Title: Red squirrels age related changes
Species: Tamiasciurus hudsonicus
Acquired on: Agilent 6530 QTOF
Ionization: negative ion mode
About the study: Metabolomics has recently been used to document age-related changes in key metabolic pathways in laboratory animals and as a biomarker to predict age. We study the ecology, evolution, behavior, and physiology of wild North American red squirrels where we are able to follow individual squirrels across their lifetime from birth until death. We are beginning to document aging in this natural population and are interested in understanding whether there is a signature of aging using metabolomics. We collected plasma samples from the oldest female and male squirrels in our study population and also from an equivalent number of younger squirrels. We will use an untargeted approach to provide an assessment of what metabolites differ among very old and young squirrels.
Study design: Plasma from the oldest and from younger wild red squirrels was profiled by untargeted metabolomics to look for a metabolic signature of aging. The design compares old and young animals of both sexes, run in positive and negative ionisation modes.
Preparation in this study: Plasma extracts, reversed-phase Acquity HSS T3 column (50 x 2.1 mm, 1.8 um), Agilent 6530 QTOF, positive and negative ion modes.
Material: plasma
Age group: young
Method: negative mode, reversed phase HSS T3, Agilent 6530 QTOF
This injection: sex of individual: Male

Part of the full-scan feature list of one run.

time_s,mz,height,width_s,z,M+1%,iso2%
307,275.012,3.5e3,9,-,-,-
308,203.087,2.9e3,6,-,-,-
310,261.134,2.3e3,9,1,21,-
310,293.114,1.0e4,11,1,21,-
310,219.123,2.4e3,9,-,-,-
311,197.027,1.9e3,10,-,-,-
311,137.024,1.4e4,6,1,10,-
312,355.067,1.4e4,5,1,15,-
312,377.051,2.0e3,5,-,-,-
314,251.061,4.3e3,4,-,-,-
315,251.059,3.3e3,8,-,-,-
317,233.009,2.0e3,13,-,-,-
321,340.995,2.2e3,10,1,23,-
321,261.103,5.4e3,5,1,20,-
321,259.109,2.8e3,5,1,27,-
323,555.244,4.5e3,5,1,35,11
323,151.039,2.5e3,12,-,-,-
323,107.050,1.9e3,5,-,-,-
327,194.996,5.9e3,7,-,-,-
327,297.065,4.6e3,7,1,20,-
327,197.020,4.0e3,6,-,-,-
328,159.066,4.7e3,9,1,8,-
328,262.909,3.1e3,8,-,-,-
328,261.903,2.5e3,9,-,-,-
328,266.996,2.5e3,9,1,17,-
331,163.040,4.7e3,11,1,12,-
331,197.023,2.6e3,34,-,-,-
332,203.092,4.8e3,5,1,11,-
334,187.007,9.3e3,5,1,8,-
336,278.114,2.5e3,8,-,-,-
337,480.145,4.1e3,6,1,33,-
338,285.132,2.0e3,6,-,-,-
339,341.088,1.1e4,5,1,18,7
339,59.015,6.6e3,7,-,-,-
339,189.029,4.3e3,8,-,-,-
339,191.026,2.1e3,10,-,-,-
339,199.058,9.4e3,8,1,11,-
339,606.230,4.3e3,5,1,34,-
340,431.156,1.3e4,5,1,21,-
340,563.235,2.8e3,5,1,29,-
340,477.161,5.3e3,5,1,28,-
344,547.167,2.7e3,6,1,30,-
344,336.072,2.8e3,9,-,-,-
345,165.021,5.1e3,6,1,12,-
345,260.053,3.2e3,6,-,-,-
345,367.064,2.8e3,9,-,-,-
346,257.819,2.0e3,52,-,-,-
346,255.822,2.3e3,35,-,-,-
348,151.039,5.9e3,7,1,12,-
350,250.072,1.4e4,11,1,17,4
352,279.001,2.2e3,4,-,-,-
353,181.048,3.3e3,5,-,-,-
355,233.008,2.8e3,5,-,-,-
355,121.029,2.7e3,5,-,-,-
356,189.112,7.3e3,11,-,-,-
356,188.092,3.7e3,9,-,-,-
358,173.081,1.9e3,10,-,-,-
360,281.070,3.3e3,6,1,12,-
360,295.046,2.1e3,27,-,-,-
360,223.062,1.9e3,10,-,-,-
362,143.071,2.7e3,7,-,-,-
362,241.076,2.4e3,6,-,-,-
362,132.867,2.3e3,229,-,-,-
365,170.082,3.1e3,6,1,14,-
367,197.038,2.3e3,3,-,-,-
372,457.154,4.6e3,7,1,23,14
372,366.123,4.5e3,10,1,22,11
372,189.113,2.1e3,10,-,-,-
374,222.080,2.1e3,7,-,-,-
374,205.839,1.9e3,42,-,-,-
375,316.096,4.2e3,4,-,-,-
375,230.996,4.0e3,9,-,-,-
377,283.086,3.6e3,12,-,-,-
377,178.977,2.3e3,217,-,-,-
379,289.165,2.2e3,10,-,-,-
380,784.150,2.5e3,13,1,41,14
382,201.023,3.0e3,7,-,-,-
384,299.077,7.5e3,11,1,16,-
385,135.045,2.8e3,5,-,-,-
387,231.078,6.6e3,6,1,16,-
387,239.091,4.0e3,10,1,16,-
389,158.118,5.4e3,5,1,9,-
389,397.106,4.3e3,6,1,22,36
391,352.143,7.1e3,5,1,20,-
392,185.082,2.3e3,6,-,-,-
393,199.058,3.1e3,9,-,-,-
395,317.076,3.1e3,6,-,-,-
396,190.051,2.7e3,8,-,-,-
397,369.083,3.9e3,5,1,21,-
397,320.027,2.4e3,6,-,-,-
397,292.925,2.0e3,7,-,-,-
398,289.920,3.3e3,7,-,-,-
398,290.927,2.8e3,7,-,-,-
398,167.061,2.2e3,7,-,-,-
398,233.043,1.4e4,8,-,-,-
398,291.920,2.3e3,6,-,-,-
398,295.014,2.2e3,6,-,-,-
398,301.032,2.0e3,8,-,-,-
399,353.101,8.2e3,6,1,23,-
399,223.014,8.1e3,7,-,-,-
